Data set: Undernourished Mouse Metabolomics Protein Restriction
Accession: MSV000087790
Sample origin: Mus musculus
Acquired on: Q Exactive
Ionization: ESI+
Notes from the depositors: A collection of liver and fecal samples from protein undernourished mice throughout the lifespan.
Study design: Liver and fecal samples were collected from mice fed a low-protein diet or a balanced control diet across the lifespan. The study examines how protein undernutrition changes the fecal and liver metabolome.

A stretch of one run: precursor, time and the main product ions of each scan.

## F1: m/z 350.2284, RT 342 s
55.056/9
57.036/6
67.057/16
79.057/8
81.072/8
93.073/6
95.088/5
97.068/6
107.053/100
109.105/7
110.108/6
111.084/7
120.048/6
173.123/9
174.126/8
196.147/5
244.104/28
350.228/7

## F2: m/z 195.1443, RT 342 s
55.056/19
67.056/63
69.072/24
79.057/25
81.072/100
83.088/25
89.062/49
91.057/32
93.073/58
95.089/29
97.068/15
107.089/29
121.105/21
133.105/22
135.121/32
149.137/28
177.133/25
195.144/32

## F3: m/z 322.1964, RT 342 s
55.056/56
57.036/100
59.051/16
67.056/21
69.036/46
71.051/30
72.059/11
73.067/17
75.046/13
83.052/35
85.067/27
93.073/10
95.052/16
95.089/64
97.068/17
99.047/67
111.084/87
113.063/46

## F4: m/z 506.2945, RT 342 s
81.072/12
93.073/8
95.089/11
105.073/11
107.089/14
119.089/11
121.105/8
131.090/7
133.105/10
145.106/11
147.121/7
159.122/10
185.138/6
199.154/6
213.171/13
227.186/6
355.274/100
373.285/84

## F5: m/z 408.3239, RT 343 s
55.056/7
81.072/10
91.057/7
93.073/18
95.089/15
97.068/7
105.073/16
107.089/15
119.090/15
131.089/8
133.105/8
135.121/8
145.106/11
159.122/15
199.154/10
213.171/11
355.274/100
373.284/62

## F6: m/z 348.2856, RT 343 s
55.056/36
67.056/95
79.057/23
81.072/62
83.088/33
93.073/32
95.089/27
107.089/25
109.105/77
125.100/25
149.137/22
155.111/65
173.123/100
189.118/30
195.144/62
213.155/36
277.225/66
295.236/39

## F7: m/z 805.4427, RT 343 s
120.085/5
124.080/13
136.080/5
138.095/5
164.076/23
180.108/100
183.054/5
272.137/16
281.316/5
285.170/7
303.180/39
343.176/86
344.184/25
468.264/15
591.338/18
593.352/13
625.971/5
805.450/5

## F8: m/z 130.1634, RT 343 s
57.072/9
74.026/7
74.099/9
78.001/4
80.905/1
84.047/2
84.083/3
85.068/2
86.099/3
87.007/14
88.115/43
103.058/2
113.967/4
130.163/100

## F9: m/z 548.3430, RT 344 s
67.056/13
81.073/31
83.088/13
95.088/16
107.053/31
107.089/15
109.105/23
121.105/15
133.105/17
145.106/18
147.049/78
147.122/13
159.122/12
309.107/13
379.310/22
397.322/78
415.334/100
468.382/56

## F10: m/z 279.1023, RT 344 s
51.002/1
53.041/2
55.056/2
57.072/3
62.006/2
67.056/2
81.072/5
95.089/2
121.033/2
149.028/55
173.057/6
192.247/2
201.053/33
219.064/32
279.102/100

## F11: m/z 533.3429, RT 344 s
81.072/9
119.089/10
126.026/63
145.106/10
157.106/11
159.122/9
185.138/10
199.154/12
208.070/12
209.139/16
213.170/11
227.150/14
227.186/8
319.253/15
337.263/31
462.281/100
480.292/43
498.305/19

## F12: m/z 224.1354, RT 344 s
53.040/3
58.067/14
60.083/9
79.057/22
91.057/20
93.073/73
95.052/3
103.058/3
105.048/4
113.967/8
119.053/10
121.069/26
141.963/6
155.979/3
159.974/5
165.060/42
200.979/4
224.135/100

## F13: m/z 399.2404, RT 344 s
55.056/14
79.057/5
83.088/18
107.052/68
108.084/88
126.095/10
150.096/26
166.091/5
167.100/5
168.107/100
180.108/6
214.130/23
273.140/8
274.152/56
275.184/16
293.195/46
339.217/7
399.240/33

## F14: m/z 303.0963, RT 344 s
67.020/4
89.042/4
97.068/3
99.047/5
111.047/5
113.063/2
117.037/7
124.080/3
125.027/3
135.048/12
137.064/5
145.033/13
163.044/61
167.039/80
180.107/6
187.045/3
243.156/12
303.096/100

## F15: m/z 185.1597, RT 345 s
58.945/15
69.072/21
81.072/9
83.088/15
85.068/22
98.964/9
107.089/12
109.105/18
114.960/54
115.968/23
116.976/100
117.983/89
123.121/54
132.971/17
143.964/9
149.137/13
161.975/18
167.149/13

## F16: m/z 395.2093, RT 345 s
96.084/4
107.052/3
120.085/14
121.093/3
124.080/24
198.097/18
210.099/4
211.105/4
212.114/24
226.130/36
236.114/4
254.126/6
255.097/3
270.122/4
271.129/100
272.136/56
301.079/3
395.208/90

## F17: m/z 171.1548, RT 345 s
55.056/27
72.047/95
74.026/3
83.088/28
89.074/96
107.036/3
107.089/3
111.084/4
148.982/6
171.154/100

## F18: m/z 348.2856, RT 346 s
55.056/16
57.036/8
67.056/54
69.072/9
79.057/11
81.072/25
83.088/12
93.073/15
95.089/10
97.104/15
109.105/55
119.089/8
125.100/10
155.112/38
173.123/100
189.118/21
277.225/31
295.236/17

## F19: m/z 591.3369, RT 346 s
136.080/18
164.076/17
180.108/4
211.130/6
225.145/5
243.095/5
250.717/3
267.717/3
269.138/3
343.176/100
377.156/5
405.841/2
421.379/3
466.248/4
467.255/4
591.335/47

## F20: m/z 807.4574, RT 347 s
124.080/5
138.096/5
166.091/5
180.108/100
212.138/4
272.137/5
285.168/12
303.180/18
305.196/6
343.175/15
344.184/25
345.190/7
470.281/6
593.349/14
595.368/8
670.364/4
701.410/6
807.451/5

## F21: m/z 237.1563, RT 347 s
95.088/7
101.063/4
107.089/5
109.105/8
111.084/5
119.089/18
121.105/4
123.084/31
129.074/4
135.121/15
136.093/10
137.100/43
144.098/7
159.122/35
161.101/13
177.133/26
179.112/100
237.157/7

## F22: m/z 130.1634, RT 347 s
57.072/6
74.026/9
74.099/11
77.070/2
78.001/4
84.083/6
85.067/1
86.009/2
87.007/15
88.115/44
94.125/1
96.013/2
130.163/100

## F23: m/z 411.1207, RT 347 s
67.057/7
81.072/13
91.057/9
97.031/22
109.105/9
113.027/15
119.053/7
125.027/46
147.049/28
167.039/100
179.040/81
197.051/9
287.100/30
291.059/65
299.099/15
337.900/7
368.009/7
411.118/64

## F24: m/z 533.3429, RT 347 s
105.073/9
107.089/11
119.089/11
126.026/59
145.106/9
157.106/10
159.122/9
185.138/9
199.154/9
208.070/11
209.139/18
213.169/11
227.150/12
319.252/18
337.263/30
462.282/100
480.293/42
498.304/23

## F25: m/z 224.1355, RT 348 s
53.040/3
58.067/15
60.083/7
72.939/3
79.057/21
91.057/18
93.073/70
95.052/7
105.048/4
113.967/11
119.053/9
121.068/23
141.963/7
155.980/3
159.974/6
165.060/34
200.979/5
224.135/100

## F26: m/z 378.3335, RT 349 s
55.056/5
67.056/7
81.072/8
95.052/4
97.068/8
107.053/15
109.105/6
121.068/4
123.084/4
141.024/4
147.049/9
153.023/13
165.023/100
183.034/24
273.084/12
279.240/14
285.084/32
297.250/7

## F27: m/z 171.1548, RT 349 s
55.056/24
72.047/100
73.893/3
83.088/28
89.074/88
111.084/7
125.015/3
130.970/3
137.890/3
148.982/4
171.155/88

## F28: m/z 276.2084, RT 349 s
55.056/23
61.013/27
67.056/7
69.072/18
81.072/12
83.088/26
93.073/12
95.089/11
97.068/9
97.104/16
107.089/12
111.084/8
121.105/14
125.100/5
163.153/40
181.164/22
199.176/11
259.181/100

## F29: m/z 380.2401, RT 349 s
57.035/22
71.051/14
97.068/44
99.047/44
101.063/19
107.052/20
111.084/15
113.063/28
115.079/12
123.084/15
153.023/13
165.024/100
166.027/61
183.034/30
184.038/17
274.088/16
285.085/16
286.087/44

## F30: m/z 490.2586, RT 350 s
57.036/6
69.036/15
83.052/6
91.057/13
93.073/8
97.068/9
99.047/7
105.073/8
107.089/16
119.089/100
129.059/6
133.069/7
135.084/7
147.070/13
149.065/10
165.060/8
320.864/6
445.199/15

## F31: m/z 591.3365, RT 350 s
61.982/4
79.057/4
136.080/16
164.076/21
181.937/4
197.820/5
211.131/10
273.808/4
275.997/4
283.152/5
286.134/4
343.176/100
558.064/6
591.337/51

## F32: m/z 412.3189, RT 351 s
93.073/7
95.088/6
105.073/8
107.089/10
119.089/7
133.105/7
145.105/7
147.122/7
159.122/8
171.122/16
173.138/7
185.139/6
199.154/6
213.170/9
281.235/8
323.246/9
341.258/100
359.269/48

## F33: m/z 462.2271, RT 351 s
57.035/7
69.036/31
83.052/10
85.031/7
91.057/6
93.073/5
99.047/5
107.089/12
111.048/6
119.089/100
129.059/7
131.053/4
133.069/8
135.085/10
147.070/18
149.064/14
165.060/5
311.123/9

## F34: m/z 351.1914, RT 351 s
57.035/7
57.072/35
67.056/8
95.088/9
109.104/8
123.048/17
127.116/8
137.064/8
151.044/67
161.064/8
165.060/5
177.060/7
181.055/6
231.145/4
249.156/53
259.142/14
277.152/40
351.191/100

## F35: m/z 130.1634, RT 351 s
51.918/1
57.072/8
58.914/1
63.021/1
74.026/8
74.099/13
78.001/4
82.048/1
84.047/2
84.083/4
85.067/2
86.099/2
87.007/17
88.115/50
96.925/2
103.057/2
113.967/4
130.163/100

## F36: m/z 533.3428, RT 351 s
81.072/13
84.047/22
107.089/13
119.089/14
126.026/60
130.054/51
133.105/11
145.106/12
157.106/14
159.122/13
209.139/21
213.171/12
227.151/12
319.252/15
337.262/23
462.281/100
480.293/42
498.304/24

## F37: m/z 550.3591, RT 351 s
81.072/24
93.073/23
95.088/25
105.073/25
107.089/31
109.105/31
119.089/18
121.105/18
131.090/14
133.105/15
145.106/27
147.121/15
159.122/24
213.170/21
363.316/13
381.326/83
399.338/100
417.349/99

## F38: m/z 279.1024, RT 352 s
55.056/2
67.056/11
79.057/3
80.978/2
81.072/16
93.073/2
95.088/8
105.073/3
109.105/4
110.916/2
121.032/2
123.120/3
149.028/46
159.086/2
173.057/5
201.053/31
219.064/42
279.102/100

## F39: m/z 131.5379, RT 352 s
69.072/5
79.001/4
86.099/100
88.007/73
97.013/28
100.017/2
103.057/3
115.968/11

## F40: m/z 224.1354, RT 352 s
58.067/13
60.083/8
79.057/24
91.057/15
93.073/71
95.052/2
97.972/2
103.058/4
105.048/4
113.967/9
119.053/11
121.069/25
141.963/6
155.980/5
159.974/8
165.060/33
200.979/4
224.135/100

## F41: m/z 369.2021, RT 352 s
57.036/8
57.072/86
67.056/19
95.088/9
107.089/7
109.105/14
123.048/60
127.116/25
137.064/13
151.044/87
165.060/8
181.056/10
193.055/7
201.155/41
225.082/13
249.156/100
277.152/79
351.191/96

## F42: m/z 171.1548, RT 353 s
55.056/28
69.072/3
72.047/100
83.088/30
89.074/79
93.073/4
111.084/8
118.043/3
148.981/7
153.096/3
171.154/96

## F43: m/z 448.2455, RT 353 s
69.036/20
83.052/9
85.031/6
91.057/8
93.073/10
99.047/6
105.073/9
107.089/19
111.048/6
115.058/6
117.074/35
119.089/100
121.069/6
129.059/8
133.069/19
135.085/53
151.080/11
431.222/7

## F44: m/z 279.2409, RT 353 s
55.056/9
67.056/43
69.072/10
81.072/46
93.073/9
95.088/34
107.089/9
109.105/17
113.099/6
121.105/9
123.121/6
149.028/100
149.137/7
173.057/12
201.053/77
219.064/96
261.229/9
279.241/42

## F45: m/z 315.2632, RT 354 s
55.056/17
67.056/72
69.072/25
79.057/20
81.072/84
85.104/16
93.073/26
95.088/70
97.068/13
107.089/18
109.105/25
113.100/16
121.105/33
139.116/22
149.137/15
203.134/27
259.198/14
279.240/100

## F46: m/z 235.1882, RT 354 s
58.067/3
86.099/100
217.165/13
235.190/22

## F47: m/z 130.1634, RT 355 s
57.072/8
74.026/8
74.099/11
78.001/4
84.083/6
85.067/1
86.099/3
87.007/17
88.115/47
92.902/2
96.012/2
97.115/1
113.967/4
130.163/100

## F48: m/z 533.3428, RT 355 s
81.072/11
105.073/13
107.089/11
119.089/9
126.026/56
130.054/18
133.105/12
145.106/9
159.122/15
208.070/10
209.139/14
213.171/10
227.150/17
319.251/15
337.263/28
462.282/100
480.293/33
498.304/19

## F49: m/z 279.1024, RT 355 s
57.072/5
67.056/12
69.072/3
81.072/15
93.073/4
95.088/12
105.073/2
109.104/4
113.099/2
121.105/2
123.121/3
135.121/3
149.028/57
171.041/4
173.057/6
201.053/35
219.064/40
279.102/100

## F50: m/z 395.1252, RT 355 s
67.056/3
71.088/3
79.057/4
107.052/20
137.028/3
137.064/3
141.023/5
153.023/10
163.044/10
165.023/100
183.034/28
197.013/3
226.130/3
259.069/3
271.128/6
289.079/28
301.080/60
316.991/3

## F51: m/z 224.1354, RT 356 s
53.041/3
58.067/13
60.083/8
79.057/20
91.057/19
93.073/68
95.052/3
105.048/4
113.967/12
119.053/9
121.069/24
141.963/8
155.979/6
159.974/5
165.060/38
177.962/3
200.978/3
224.135/100

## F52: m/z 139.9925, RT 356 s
57.937/26
58.067/13
83.063/6
116.976/100

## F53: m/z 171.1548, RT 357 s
55.056/24
72.047/100
83.088/36
84.908/3
89.074/97
111.084/7
125.100/5
148.983/3
171.154/99

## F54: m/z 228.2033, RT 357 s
55.056/40
67.056/48
69.072/20
81.072/53
83.088/39
93.073/17
95.088/100
97.104/19
109.105/48
116.956/22
118.971/41
119.979/41
145.959/13
163.970/31
175.153/39
193.165/14
211.175/15
228.204/22

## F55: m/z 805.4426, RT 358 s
124.079/11
136.080/7
138.096/7
164.076/14
180.108/100
258.121/5
271.153/6
272.136/22
285.168/16
303.180/38
343.176/56
344.184/34
468.262/20
591.335/4
593.356/8
668.351/6
699.393/10
805.440/7

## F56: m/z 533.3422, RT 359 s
95.088/10
105.074/13
119.090/10
126.026/55
133.105/10
145.106/11
157.106/10
159.122/16
171.122/9
185.138/9
208.069/12
209.139/14
227.150/11
319.252/16
337.262/27
462.281/100
480.292/41
498.303/19

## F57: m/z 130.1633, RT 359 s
57.072/8
65.055/1
74.026/7
74.099/11
78.001/3
84.083/4
86.099/2
87.007/17
88.115/51
96.128/1
113.967/4
130.163/100

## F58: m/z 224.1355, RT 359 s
53.041/2
58.067/14
60.083/8
72.939/3
79.057/21
91.057/17
93.073/72
95.052/3
105.048/3
113.967/13
119.053/8
121.069/23
141.963/7
155.980/4
159.974/9
165.060/32
200.978/5
224.135/100

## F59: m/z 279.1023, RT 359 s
57.072/3
67.056/5
69.072/2
79.056/2
81.072/5
93.073/2
95.088/5
109.105/3
113.063/2
121.032/2
130.954/2
145.834/2
149.028/50
149.139/2
173.057/3
201.053/36
219.064/36
279.102/100

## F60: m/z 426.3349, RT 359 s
67.056/7
81.072/14
93.073/11
95.088/12
105.073/12
107.089/10
119.089/9
121.105/7
131.090/7
133.105/8
145.106/11
147.121/9
159.122/7
199.154/7
213.170/11
337.263/8
355.274/100
373.285/71

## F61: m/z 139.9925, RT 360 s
57.937/30
58.067/20
69.072/6
70.074/5
116.976/100

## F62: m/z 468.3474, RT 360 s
67.056/8
81.072/16
93.073/18
95.089/28
105.073/11
107.089/12
109.104/8
121.105/10
123.085/8
133.105/10
135.121/8
147.122/8
159.122/9
199.155/7
341.258/13
387.265/8
405.277/100
423.288/61

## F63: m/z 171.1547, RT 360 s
52.073/2
55.056/22
69.072/5
72.047/97
83.088/27
89.074/86
111.084/4
111.876/3
130.971/4
148.982/3
171.154/100

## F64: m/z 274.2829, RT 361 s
57.072/8
58.067/1
70.067/12
71.088/4
85.104/1
88.078/16
95.088/1
102.095/4
106.090/9
229.206/2
230.255/1
256.271/8
274.282/100

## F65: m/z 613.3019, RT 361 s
81.072/10
105.073/10
107.089/14
126.026/73
133.105/9
145.106/10
157.106/14
159.122/17
199.154/16
208.071/17
209.139/27
227.150/16
319.252/22
337.262/36
462.281/100
480.292/61
498.303/41
516.315/17

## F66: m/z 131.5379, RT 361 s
69.072/5
79.001/4
86.099/100
87.007/4
88.007/73
89.118/2
97.013/34
103.058/2
106.018/2
115.968/9
116.975/6

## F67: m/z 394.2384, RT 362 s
55.056/26
67.056/77
69.072/22
79.057/33
81.072/100
83.088/17
91.057/20
93.073/41
95.089/72
107.089/28
109.105/33
119.089/14
121.105/18
123.120/16
135.121/19
277.225/77
279.240/57
359.200/76

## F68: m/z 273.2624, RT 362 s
55.056/13
67.057/10
69.072/6
81.072/18
83.088/14
95.088/38
97.104/12
107.089/6
109.104/19
111.084/5
119.089/4
133.105/5
153.023/4
175.154/28
193.165/22
211.176/18
228.203/100
229.188/8

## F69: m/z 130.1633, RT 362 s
54.974/1
57.072/9
70.067/2
74.026/8
74.099/10
78.001/5
84.047/2
84.083/3
85.068/2
87.007/20
88.115/44
94.106/1
96.012/3
113.967/4
130.163/100

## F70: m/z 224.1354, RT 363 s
58.067/16
60.083/8
79.057/20
91.057/15
93.073/62
95.052/5
97.972/3
103.057/3
113.967/14
119.053/7
121.069/22
131.978/4
141.963/8
155.980/4
159.974/9
165.060/34
200.978/5
224.135/100

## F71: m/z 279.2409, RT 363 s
55.056/10
57.072/6
67.056/48
69.072/10
79.057/10
81.072/62
93.073/9
95.088/41
97.068/7
107.089/7
109.105/19
123.121/7
149.028/100
173.057/12
201.053/53
219.064/85
261.229/5
279.240/17

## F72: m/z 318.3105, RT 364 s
53.975/1
57.072/8
58.067/1
70.067/15
71.088/3
85.104/2
88.078/20
95.088/2
102.094/12
224.186/2
232.849/2
256.271/45
293.282/2
300.299/4
318.310/100

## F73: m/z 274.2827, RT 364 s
57.072/8
68.084/1
70.067/12
71.088/3
88.078/11
102.095/4
106.090/8
121.105/1
138.122/1
212.244/9
229.209/1
256.272/4
274.282/100

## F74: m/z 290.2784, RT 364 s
56.051/11
57.072/9
58.067/7
60.046/2
68.052/1
71.088/4
74.062/11
85.104/1
86.063/2
88.078/38
104.074/1
118.090/7
122.085/6
242.255/40
272.267/2
290.278/100
